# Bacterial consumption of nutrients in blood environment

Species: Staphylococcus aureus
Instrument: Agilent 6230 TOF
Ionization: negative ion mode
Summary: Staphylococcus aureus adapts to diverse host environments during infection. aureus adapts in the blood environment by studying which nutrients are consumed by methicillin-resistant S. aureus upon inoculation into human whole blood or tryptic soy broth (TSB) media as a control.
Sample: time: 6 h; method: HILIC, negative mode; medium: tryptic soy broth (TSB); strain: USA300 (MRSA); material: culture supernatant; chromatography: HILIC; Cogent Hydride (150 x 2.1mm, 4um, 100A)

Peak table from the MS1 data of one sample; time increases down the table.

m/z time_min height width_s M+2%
202.082 9.10 8.7e3 14 -
812.304 9.10 7.1e3 11 35
182.987 9.10 6.5e3 111 -
355.196 9.11 1.1e4 14 -
234.103 9.11 8.8e3 34 -
374.131 9.13 2.2e4 14 -
253.093 9.13 1.8e4 30 -
796.330 9.13 1.2e4 11 22
475.221 9.13 1.1e4 11 -
135.028 9.13 7.7e3 80 -
196.025 9.13 7.0e3 115 -
89.024 9.15 3.3e4 75 -
963.550 9.15 1.6e4 23 19
278.090 9.15 9.8e3 22 -
549.180 9.16 2.1e4 11 -
224.999 9.16 6.5e3 49 -
587.137 9.16 6.2e3 17 -
158.990 9.18 1.5e4 190 -
162.075 9.18 1.4e4 13 -
571.162 9.18 7.5e3 12 -
406.192 9.20 1.8e4 27 -
251.097 9.20 7.1e3 31 -
532.251 9.21 2.1e4 12 -
129.973 9.21 1.5e4 49 -
276.069 9.21 1.0e4 33 -
589.311 9.21 7.3e3 66 -
343.121 9.21 6.5e3 10 -
315.987 9.21 5.7e3 11 -
232.025 9.23 2.9e4 11 -
300.013 9.23 2.7e4 12 -
200.015 9.25 1.2e4 12 -
278.031 9.25 9.2e3 10 -
783.353 9.25 8.9e3 11 -
154.037 9.25 7.0e3 79 -
221.997 9.25 6.7e3 11 -
398.153 9.26 3.0e4 13 12
396.164 9.26 2.2e4 18 -
611.262 9.26 1.3e4 12 -
474.183 9.26 1.2e4 21 -
475.216 9.26 1.0e4 9 -
372.136 9.26 9.8e3 16 -
417.190 9.26 9.6e3 10 -
533.252 9.26 8.0e3 19 -
679.250 9.26 6.4e3 10 -
357.164 9.26 6.3e3 11 -
601.239 9.26 6.2e3 14 46
627.240 9.26 5.6e3 16 -
435.199 9.28 3.5e4 10 -
462.183 9.28 8.8e3 11 -
337.124 9.28 7.1e3 14 -
480.131 9.30 4.3e4 52 -
288.121 9.30 2.9e4 38 -
293.062 9.30 9.2e3 31 -
218.961 9.30 7.5e3 12 -
376.104 9.30 5.9e3 12 -
529.261 9.31 9.8e3 14 -
564.196 9.31 6.5e3 8 -
388.146 9.33 4.5e4 9 -
544.211 9.33 2.7e4 9 -
573.298 9.33 1.5e4 24 -
744.333 9.33 1.0e4 9 -
389.143 9.33 8.6e3 11 -
248.038 9.33 8.0e3 8 -
402.116 9.35 3.0e4 16 -
290.119 9.35 1.1e4 41 -
604.241 9.35 6.8e3 15 -
307.100 9.35 6.8e3 6 -
385.134 9.36 2.6e4 9 -
453.121 9.36 1.6e4 9 -
375.105 9.36 1.3e4 10 -
374.069 9.36 7.8e3 18 -
415.192 9.36 6.9e3 6 -
887.463 9.36 6.0e3 11 -
216.045 9.38 1.0e4 27 -
622.355 9.38 1.0e4 9 -
289.116 9.38 9.0e3 8 -
469.098 9.38 6.4e3 10 -
609.247 9.38 6.0e3 23 -
404.140 9.40 3.6e4 8 -
431.138 9.40 1.7e4 11 -
90.131 9.40 7.2e3 13 -
326.096 9.40 6.6e3 26 -
555.244 9.41 2.1e4 11 -
440.119 9.41 9.5e3 7 -
426.124 9.41 7.7e3 7 -
495.300 9.41 6.0e3 27 -
333.139 9.43 4.0e4 10 -
111.864 9.43 6.6e3 6 -
450.160 9.43 6.4e3 25 -
330.140 9.43 5.9e3 13 -
369.117 9.46 3.6e4 9 -
297.082 9.46 1.8e4 11 -
583.246 9.46 5.7e3 8 -
259.103 9.48 3.7e4 10 -
576.268 9.48 3.3e4 12 16
371.120 9.48 2.2e4 10 -
372.111 9.48 1.2e4 9 -
644.247 9.48 7.5e3 13 -
327.093 9.48 7.0e3 11 -
361.092 9.48 5.6e3 10 -
497.192 9.50 2.2e4 5 -
333.078 9.50 1.9e4 12 -
584.301 9.50 1.3e4 10 -
569.231 9.50 1.3e4 7 -
571.237 9.50 1.2e4 8 -
651.221 9.50 1.0e4 11 -
448.169 9.50 7.7e3 10 -
693.207 9.50 6.1e3 13 -
620.216 9.51 3.6e4 9 10
635.247 9.51 3.5e4 10 16
417.122 9.51 2.8e4 7 -
884.399 9.51 2.8e4 11 17
531.195 9.51 2.7e4 6 -
906.381 9.51 1.4e4 10 -
328.089 9.51 1.4e4 8 -
366.126 9.51 1.2e4 7 -
703.233 9.51 8.6e3 11 -
928.365 9.51 7.1e3 13 -
879.366 9.51 5.9e3 7 -
460.203 9.51 5.7e3 13 -
824.382 9.53 1.7e4 7 -
851.363 9.53 1.4e4 8 30
873.345 9.53 9.4e3 9 55
499.225 9.53 8.7e3 11 -
654.291 9.53 6.8e3 15 -
895.332 9.53 6.6e3 9 -
522.230 9.55 1.7e4 10 -
976.546 9.55 8.3e3 16 -
585.225 9.55 8.0e3 9 -
480.135 9.55 6.6e3 8 -
546.261 9.55 5.8e3 8 -
370.122 9.58 3.9e4 10 -
324.115 9.58 2.2e4 11 -
513.265 9.58 1.6e4 9 -
438.229 9.58 6.2e3 5 -
314.088 9.60 1.3e4 9 -
491.234 9.60 7.4e3 8 -
1038.002 9.60 6.6e3 19 -
464.218 9.60 6.0e3 8 -
490.240 9.61 2.1e4 9 -
516.211 9.61 1.3e4 9 -
392.105 9.61 1.2e4 10 -
387.112 9.63 2.0e4 11 -
581.217 9.63 1.4e4 13 -
455.100 9.63 8.4e3 11 -
117.018 9.63 7.0e3 20 -
445.069 9.63 5.9e3 12 -
598.246 9.63 5.7e3 9 -
377.084 9.64 1.4e4 11 -
579.206 9.64 1.3e4 12 -
433.119 9.64 1.1e4 13 -
235.075 9.68 1.5e4 11 -
469.189 9.68 7.0e3 12 -
513.147 9.69 7.0e3 24 -
323.131 9.69 6.6e3 14 -
445.186 9.71 4.3e4 19 -
571.197 9.71 4.1e4 9 8
475.192 9.71 2.8e4 37 -
810.435 9.71 2.5e4 12 21
787.314 9.71 2.2e4 9 18
639.182 9.71 1.2e4 10 -
809.296 9.71 1.0e4 9 -
491.181 9.71 9.1e3 6 -
831.276 9.71 8.4e3 10 -
707.166 9.71 6.8e3 11 -
239.088 9.73 3.4e4 116 -
116.927 9.73 1.3e4 123 -
420.172 9.73 1.3e4 14 -
629.155 9.73 8.3e3 10 -
587.171 9.73 7.6e3 11 -
311.024 9.73 6.2e3 43 -
325.082 9.73 6.1e3 8 -
325.090 9.74 6.9e3 13 -
322.077 9.76 3.4e4 24 -
292.067 9.76 1.3e4 9 -
357.040 9.76 8.3e3 9 -
600.296 9.76 7.7e3 13 -
333.028 9.78 2.2e4 25 -
253.093 9.78 2.0e4 17 -
207.087 9.78 1.3e4 18 -
881.472 9.78 1.2e4 15 -
499.172 9.78 8.9e3 14 -
306.081 9.78 8.8e3 52 -
509.041 9.78 8.1e3 59 -
343.160 9.78 8.0e3 16 -
565.161 9.78 6.0e3 23 -
447.001 9.78 5.9e3 43 -
1080.604 9.78 5.6e3 18 -
251.087 9.79 5.7e3 6 -
1021.598 9.81 7.2e3 8 -
1099.574 9.81 6.0e3 14 -
272.080 9.83 4.4e4 27 -
1135.552 9.83 1.3e4 15 58
239.981 9.83 1.1e4 126 -
882.475 9.83 6.4e3 17 -
349.101 9.84 4.1e4 32 -
1145.580 9.84 7.3e3 15 -
334.031 9.86 6.9e3 18 -
307.075 9.86 6.7e3 20 -
363.142 9.88 9.2e3 21 -
755.357 9.91 1.1e4 15 -
357.134 9.93 7.9e3 12 -
555.258 9.93 7.1e3 13 -
318.118 9.93 5.7e3 17 -
548.195 9.94 2.6e4 9 -
323.134 9.94 1.6e4 17 -
614.225 9.94 6.1e3 13 -
240.092 9.94 6.0e3 62 -
570.177 9.96 9.4e3 10 -
273.075 9.99 4.0e4 16 36
452.250 9.99 1.5e4 11 -
365.129 9.99 1.0e4 14 -
476.196 9.99 7.9e3 36 -
550.185 9.99 6.5e3 6 -
329.145 10.01 1.5e4 12 -
482.189 10.01 8.8e3 7 -
385.133 10.01 7.9e3 14 -
352.099 10.03 1.5e4 15 -
300.091 10.03 1.1e4 17 -
283.102 10.03 9.0e3 16 -
668.305 10.03 7.3e3 20 -
137.004 10.04 5.8e3 39 -
225.001 10.06 6.4e3 7 -
447.195 10.08 8.8e3 6 -
111.871 10.08 7.3e3 15 -
112.039 10.09 4.9e4 52 -
389.116 10.09 4.0e4 33 -
112.937 10.09 2.2e4 126 -
129.975 10.09 1.7e4 48 -
136.976 10.09 7.6e3 91 -
513.225 10.09 7.6e3 22 -
193.075 10.09 6.8e3 13 -
311.100 10.11 3.5e4 41 44
574.320 10.11 6.2e3 43 -
403.159 10.11 5.7e3 30 -
136.861 10.13 4.2e4 86 -
145.923 10.13 2.5e4 78 -
142.978 10.13 1.6e4 100 -
390.130 10.13 6.9e3 15 -
307.066 10.14 4.3e4 13 -
836.429 10.14 3.5e4 12 16
894.388 10.14 9.5e3 12 -
193.073 10.14 7.9e3 21 -
231.046 10.14 7.3e3 13 -
687.283 10.14 5.7e3 6 -
229.046 10.16 2.1e4 12 -
431.171 10.16 1.2e4 13 23
904.416 10.16 7.5e3 13 -
417.166 10.16 7.2e3 16 -
935.519 10.18 1.3e4 11 -
65.999 10.18 8.2e3 48 -
688.266 10.18 7.3e3 11 -
888.389 10.18 6.0e3 13 -
63.983 10.18 5.8e3 68 -
447.209 10.19 1.6e4 11 -
686.268 10.19 1.5e4 11 -
696.295 10.19 1.4e4 11 -
866.405 10.19 7.7e3 11 -
256.067 10.19 6.4e3 14 -
393.154 10.21 1.5e4 11 46
413.128 10.21 6.8e3 10 -
525.231 10.21 6.4e3 11 -
288.075 10.23 2.0e4 18 35
335.106 10.23 1.0e4 12 -
449.207 10.23 6.6e3 7 -
479.192 10.23 6.2e3 10 -
250.964 10.23 6.1e3 90 -
477.171 10.24 4.7e4 12 -
601.276 10.24 1.6e4 12 -
409.182 10.24 1.5e4 15 -
589.311 10.24 7.5e3 75 -
223.082 10.26 4.6e4 19 -
252.097 10.26 1.4e4 17 -
291.071 10.26 7.2e3 19 -
366.091 10.28 2.7e4 18 -
598.282 10.28 2.5e4 10 -
571.496 10.28 1.1e4 94 47
983.993 10.28 6.9e3 135 -
215.032 10.29 5.8e3 37 -
133.923 10.31 9.7e3 116 -
684.257 10.31 7.3e3 11 -
694.279 10.31 6.2e3 13 -
864.394 10.31 5.7e3 13 -
360.106 10.33 9.6e3 35 -
566.256 10.34 7.3e3 10 -
127.013 10.34 6.5e3 79 -
115.920 10.36 1.9e4 107 -
463.182 10.36 1.4e4 23 -
1165.809 10.36 1.4e4 15 59
495.301 10.36 8.8e3 59 -
381.137 10.36 6.7e3 11 -
343.159 10.36 5.8e3 9 -
379.138 10.38 1.5e4 10 -
573.318 10.38 1.4e4 64 -
327.070 10.38 1.3e4 14 -
1065.925 10.38 1.2e4 70 -
349.124 10.38 1.1e4 10 -
146.923 10.38 9.5e3 69 -
160.914 10.38 8.0e3 84 -
296.980 10.38 6.6e3 59 -
208.933 10.39 2.5e4 68 -
94.924 10.39 1.7e4 83 -
411.056 10.39 1.0e4 74 -
555.131 10.39 8.0e3 99 -
251.090 10.39 7.7e3 7 -
268.037 10.39 6.3e3 54 -
142.928 10.41 1.3e4 73 -
137.967 10.41 8.4e3 77 -
138.860 10.41 7.2e3 53 -
324.072 10.41 6.0e3 16 -
342.099 10.41 5.6e3 13 -
286.949 10.43 2.9e4 41 15
146.964 10.43 1.9e4 24 -
353.009 10.43 1.1e4 85 -
357.132 10.43 8.4e3 58 -
186.001 10.43 8.2e3 48 -
137.005 10.43 6.3e3 45 -
296.054 10.44 1.3e4 23 -
218.961 10.44 1.1e4 55 -
403.179 10.44 9.2e3 15 -
355.005 10.44 8.9e3 47 -
293.049 10.44 8.8e3 80 -
155.011 10.46 2.9e4 61 -
182.030 10.46 9.2e3 56 -
210.967 10.48 4.8e4 60 -
365.035 10.48 5.9e3 61 -
248.038 10.49 9.3e3 65 -
90.136 10.49 8.0e3 13 -
331.084 10.49 6.0e3 13 -
454.183 10.51 3.2e4 19 13
252.061 10.51 2.4e4 21 -
595.143 10.51 1.0e4 12 -
481.181 10.51 6.4e3 14 -
157.009 10.53 1.1e4 70 -
184.073 10.53 1.1e4 19 -
279.081 10.53 9.2e3 17 -
330.077 10.54 5.0e4 20 -
135.028 10.54 7.1e3 57 -
485.199 10.54 6.6e3 14 -
376.166 10.56 2.0e4 18 -
174.044 10.56 1.1e4 17 -
254.058 10.56 8.5e3 20 -
176.042 10.56 6.5e3 20 -
578.281 10.56 6.5e3 17 -
160.841 10.58 1.1e4 56 -
240.094 10.58 5.8e3 44 -
194.101 10.59 1.4e4 20 -
393.152 10.61 4.0e4 8 -
631.250 10.61 2.1e4 9 24
391.156 10.61 9.2e3 11 -
162.838 10.61 9.1e3 55 -
461.142 10.61 7.8e3 8 -
432.137 10.61 7.6e3 11 -
319.127 10.61 6.0e3 9 -
362.145 10.63 3.1e4 12 -
398.123 10.63 1.6e4 12 46
353.181 10.63 1.1e4 10 -
591.282 10.63 6.7e3 10 -
741.323 10.64 9.9e3 7 -
936.383 10.64 5.7e3 9 -
734.264 10.66 1.1e4 9 46
698.287 10.66 7.4e3 9 -
600.244 10.66 7.3e3 11 -
609.156 10.66 6.2e3 11 -
250.093 10.68 4.5e4 8 -
665.301 10.68 1.5e4 8 47
354.058 10.68 6.1e3 7 -
571.130 10.69 1.4e4 8 -
309.155 10.71 9.9e3 9 -
406.149 10.74 1.1e4 8 -
618.672 10.74 7.0e3 54 -
566.257 10.78 1.3e4 7 -
568.214 10.79 2.8e4 7 44
770.342 10.79 1.4e4 6 -
407.166 10.79 1.0e4 30 -
590.195 10.79 9.7e3 8 -
350.101 10.79 7.5e3 6 -
486.188 10.79 6.5e3 7 -
329.145 10.79 5.7e3 15 -
967.397 10.81 2.9e4 6 -
945.416 10.81 1.7e4 7 -
705.330 10.81 1.1e4 7 -
297.101 10.83 2.0e4 6 -
535.205 10.83 9.0e3 7 -
365.094 10.83 6.6e3 7 -
368.074 10.83 6.4e3 7 -
310.114 10.84 2.8e4 8 -
264.109 10.84 2.7e4 7 -
513.222 10.84 1.9e4 5 -
768.895 10.84 9.3e3 10 -
557.186 10.84 8.1e3 7 -
333.084 10.84 7.6e3 9 -
355.062 10.84 6.9e3 6 -
420.164 10.88 1.6e4 6 -
277.106 10.89 2.5e4 7 -
355.121 10.89 2.4e4 6 -
479.227 10.89 1.6e4 7 -
279.104 10.89 9.9e3 8 -
90.136 10.89 7.8e3 12 -
304.124 10.89 7.6e3 6 -
